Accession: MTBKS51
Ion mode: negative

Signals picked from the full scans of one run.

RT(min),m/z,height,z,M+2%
1.31,356.987,6.1e0,-,-
1.31,699.073,5.1e0,-,-
1.32,511.873,7.1e0,-,-
1.33,436.037,3.0e1,-,-
1.33,323.033,1.3e1,-,-
1.33,389.981,6.1e0,-,-
1.34,517.891,3.0e0,-,-
1.35,512.872,5.1e0,-,-
1.36,167.022,3.8e1,-,-
1.36,362.001,2.2e1,-,-
1.36,144.964,1.2e1,-,-
1.36,310.049,1.0e1,-,-
1.36,211.088,6.1e0,-,-
1.36,206.972,5.1e0,-,-
1.37,361.002,2.9e1,-,-
1.39,618.971,9.1e0,-,-
1.39,103.917,7.1e0,-,-
1.39,638.123,5.1e0,-,-
1.40,146.047,1.3e1,-,-
1.40,790.974,8.1e0,-,-
1.41,741.993,1.0e1,-,-
1.41,397.944,7.1e0,-,-
1.41,127.048,6.1e0,-,-
1.42,315.001,2.0e1,-,-
1.42,399.996,1.5e1,-,-
1.42,177.035,1.5e1,-,-
1.42,1063.085,1.3e1,-,-
1.42,102.946,8.1e0,-,-
1.43,651.120,2.8e1,-,-
1.43,354.066,2.6e1,-,-
1.43,196.884,6.1e0,-,-
1.43,426.024,5.6e0,-,-
1.43,419.940,5.1e0,-,-
1.43,129.034,5.1e0,-,-
1.44,255.083,1.4e1,-,-
1.44,727.033,8.1e0,-,-
1.44,309.081,6.1e0,-,-
1.45,668.083,3.6e1,-,-
1.45,669.070,2.1e1,1,-
1.45,996.158,1.9e1,-,-
1.45,354.992,2.1e1,-,-
1.45,452.946,1.9e1,-,-
1.45,664.082,1.0e1,-,-
1.45,166.096,9.1e0,-,-
1.45,1385.120,6.5e0,-,-
1.46,259.012,3.9e1,-,-
1.46,689.072,3.7e1,-,-
1.46,687.081,3.3e1,1,-
1.46,273.089,2.3e1,-,-
1.46,817.966,2.1e1,-,-
1.46,145.060,1.7e1,-,-
1.46,195.031,1.2e1,-,-
1.46,1130.982,1.2e1,-,-
1.47,721.018,3.3e1,-,-
1.47,354.056,3.0e1,-,-
1.47,116.019,1.7e1,-,-
1.47,290.996,1.3e1,-,-
1.47,1152.004,1.0e1,-,-
1.47,868.912,8.1e0,-,-
1.48,160.005,3.3e1,-,-
1.48,493.959,3.0e1,-,-
1.48,771.969,1.7e1,-,-
1.48,1078.057,1.6e1,-,-
1.48,1421.134,1.2e1,-,-
1.48,167.046,1.0e1,-,-
1.49,144.050,6.1e0,-,-
1.50,969.182,2.0e1,-,-
1.50,716.022,1.8e1,-,-
1.50,839.120,1.8e1,-,-
1.50,1023.116,1.6e1,-,-
1.51,662.098,1.6e1,-,-
1.51,152.895,2.9e1,-,-
1.52,1022.134,2.8e1,-,-
1.52,690.031,2.7e1,-,-
1.52,116.926,1.6e1,-,-
1.53,540.897,1.8e1,-,-
1.53,1059.097,1.2e1,-,-
1.53,778.979,7.5e0,-,-
1.53,168.895,7.1e0,-,-
1.54,341.109,1.8e1,-,-
1.55,483.928,5.1e0,-,-
1.56,227.026,1.2e1,-,-
1.56,359.613,1.0e1,-,-
1.56,358.878,1.0e1,-,-
1.57,522.993,8.1e0,-,-
1.57,161.041,7.1e0,-,-
1.58,345.915,2.7e1,-,-
1.58,133.049,2.3e1,-,-
1.58,452.130,1.7e1,-,-
1.58,552.042,7.1e0,-,-
1.59,437.044,2.9e1,-,-
1.59,988.232,2.6e1,-,-
1.59,103.920,7.2e0,-,-
1.60,774.986,2.0e1,-,-
1.60,429.941,1.6e1,-,-
1.60,102.951,1.1e1,-,-
1.60,209.899,9.1e0,-,-
1.60,180.910,7.4e0,-,-
1.60,112.987,3.0e0,-,-
1.61,230.844,4.1e0,-,-
